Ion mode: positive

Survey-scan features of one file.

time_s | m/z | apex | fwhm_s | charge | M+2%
48 | 1049.496 | 5.8e1 | 3 | - | -
48 | 461.773 | 4.4e1 | 3 | - | -
48 | 866.594 | 4.2e1 | 4 | - | -
50 | 116.033 | 2.2e1 | 3 | - | -
50 | 134.045 | 6.1e1 | 4 | - | -
52 | 215.016 | 5.7e1 | 3 | - | -
52 | 277.035 | 1.4e1 | 4 | - | -
52 | 118.086 | 3.9e1 | 3 | - | -
53 | 130.964 | 1.3e1 | 3 | - | -
54 | 249.038 | 3.7e1 | 3 | - | -
54 | 220.028 | 1.4e1 | 5 | - | -
54 | 166.915 | 1.8e1 | 3 | - | -
55 | 427.091 | 5.2e1 | 3 | - | -
55 | 264.023 | 5.0e1 | 5 | - | -
56 | 134.041 | 3.1e1 | 4 | - | -
56 | 255.107 | 2.1e1 | 4 | - | -
56 | 441.096 | 6.3e1 | 3 | - | -
56 | 1189.416 | 4.1e1 | 3 | - | -
56 | 503.205 | 3.7e1 | 3 | - | -
56 | 109.027 | 3.6e1 | 4 | - | -
56 | 867.764 | 3.3e1 | 3 | - | -
56 | 1054.810 | 3.2e1 | 2 | - | -
56 | 477.166 | 1.7e1 | 3 | - | -
57 | 204.087 | 4.5e1 | 2 | - | -
57 | 115.039 | 3.6e1 | 5 | - | -
57 | 219.095 | 2.7e1 | 3 | - | -
57 | 120.064 | 1.1e1 | 3 | - | -
57 | 247.045 | 5.5e1 | 3 | - | -
57 | 136.063 | 5.1e1 | 2 | - | -
57 | 1066.309 | 5.1e1 | 2 | - | -
57 | 414.043 | 4.7e1 | 4 | - | -
57 | 134.046 | 4.1e1 | 5 | - | -
57 | 112.051 | 2.8e1 | 3 | - | -
58 | 354.100 | 2.7e1 | 5 | - | -
58 | 728.129 | 2.6e1 | 2 | - | -
58 | 337.089 | 4.1e1 | 3 | - | -
58 | 777.119 | 2.8e1 | 3 | - | -
59 | 531.067 | 4.6e1 | 5 | - | -
59 | 499.109 | 3.7e1 | 4 | - | -
59 | 553.053 | 3.3e1 | 2 | - | -
